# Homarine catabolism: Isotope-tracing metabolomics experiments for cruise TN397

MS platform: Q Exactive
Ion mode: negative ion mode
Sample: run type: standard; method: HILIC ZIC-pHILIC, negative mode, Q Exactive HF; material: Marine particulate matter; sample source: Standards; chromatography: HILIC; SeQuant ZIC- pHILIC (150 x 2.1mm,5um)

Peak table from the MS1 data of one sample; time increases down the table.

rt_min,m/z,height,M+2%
10.44,316.0889,1.8e5,-
10.44,414.1621,1.3e5,-
10.44,61.0359,1.1e5,-
10.44,200.0412,9.7e4,-
10.44,289.0701,7.7e4,-
10.44,91.0389,4.1e4,-
10.45,116.0706,3.6e5,-
10.45,240.1185,1.7e5,-
10.45,182.0428,6.8e4,-
10.47,275.0628,6.0e4,-
10.47,61.0084,5.4e4,-
10.50,84.0443,4.7e4,-
10.51,235.9535,4.4e4,-
10.51,255.0987,4.4e4,-
10.51,103.0390,4.1e4,-
10.53,378.1082,1.1e5,-
10.53,193.0728,4.5e4,-
10.55,96.0444,4.3e4,-
10.55,174.9541,4.0e4,-
10.58,61.0175,3.9e5,-
10.59,138.0188,6.0e4,-
10.61,79.9562,2.0e5,-
10.61,134.9811,4.5e4,-
10.62,163.9867,9.3e4,-
10.62,171.5159,6.1e4,-
10.64,548.1776,1.9e5,-
10.64,125.0055,6.5e4,-
10.64,61.0367,5.3e4,-
10.65,297.9729,1.6e5,-
10.65,181.9975,5.2e4,-
10.68,111.0554,4.9e5,-
10.68,107.0240,4.8e5,-
10.68,147.0668,4.1e5,-
10.68,65.9974,4.1e5,-
10.68,90.0087,3.9e5,-
10.68,175.0619,3.8e5,-
10.68,99.0189,3.6e5,-
10.68,186.0780,3.5e5,-
10.68,138.0665,3.2e5,-
10.68,162.0667,2.9e5,-
10.68,134.0715,2.5e5,-
10.68,111.0190,2.4e5,-
10.68,198.0783,2.3e5,-
10.68,172.0623,2.1e5,-
10.68,84.0192,1.9e5,-
10.68,137.0348,1.9e5,-
10.68,113.0346,1.8e5,-
10.68,202.0731,1.7e5,-
10.68,104.0244,1.6e5,-
10.68,185.0829,1.6e5,-
10.68,152.0458,1.6e5,-
10.68,190.0730,1.6e5,-
10.68,173.0463,1.5e5,-
10.68,216.0889,1.4e5,-
10.68,161.0827,1.4e5,-
10.68,137.0461,1.4e5,-
10.68,94.0036,1.3e5,-
10.68,147.0304,1.0e5,-
10.68,174.0780,1.0e5,-
10.68,138.0301,9.7e4,-
10.68,188.0574,9.7e4,-
10.68,61.0269,9.5e4,-
10.68,176.0824,9.0e4,-
10.68,142.0403,8.8e4,-
10.68,210.0784,8.6e4,-
10.68,148.0621,8.4e4,-
10.68,200.0575,8.2e4,-
10.68,151.0506,7.7e4,-
10.68,158.0354,7.7e4,-
10.68,115.0503,7.7e4,-
10.68,204.0887,7.6e4,-
10.68,119.0354,7.5e4,-
10.68,97.0033,7.3e4,-
10.68,158.0717,6.7e4,-
10.68,172.0704,6.7e4,-
10.68,117.0448,6.7e4,-
10.68,230.1047,5.8e4,-
10.68,188.0938,5.6e4,-
10.68,112.0142,5.6e4,-
10.68,159.0305,5.3e4,-
10.68,176.0460,5.2e4,-
10.68,85.0396,5.1e4,-
10.68,168.0772,4.8e4,-
10.68,172.0512,4.6e4,-
10.68,185.0465,4.0e4,-
10.70,86.0236,4.6e5,-
10.70,130.0401,4.5e5,-
10.70,97.0397,3.7e5,-
10.70,189.0778,2.9e5,-
10.70,149.0461,2.5e5,-
10.70,146.0716,2.3e5,-
10.70,67.0289,2.2e5,-
10.70,125.0347,2.1e5,-
10.70,144.0559,2.0e5,-
10.70,173.0827,1.9e5,-
10.70,135.0668,1.7e5,-
10.70,187.0621,1.7e5,-
10.70,119.0241,1.6e5,-
10.70,108.0557,1.6e5,-
10.70,179.0570,1.5e5,-
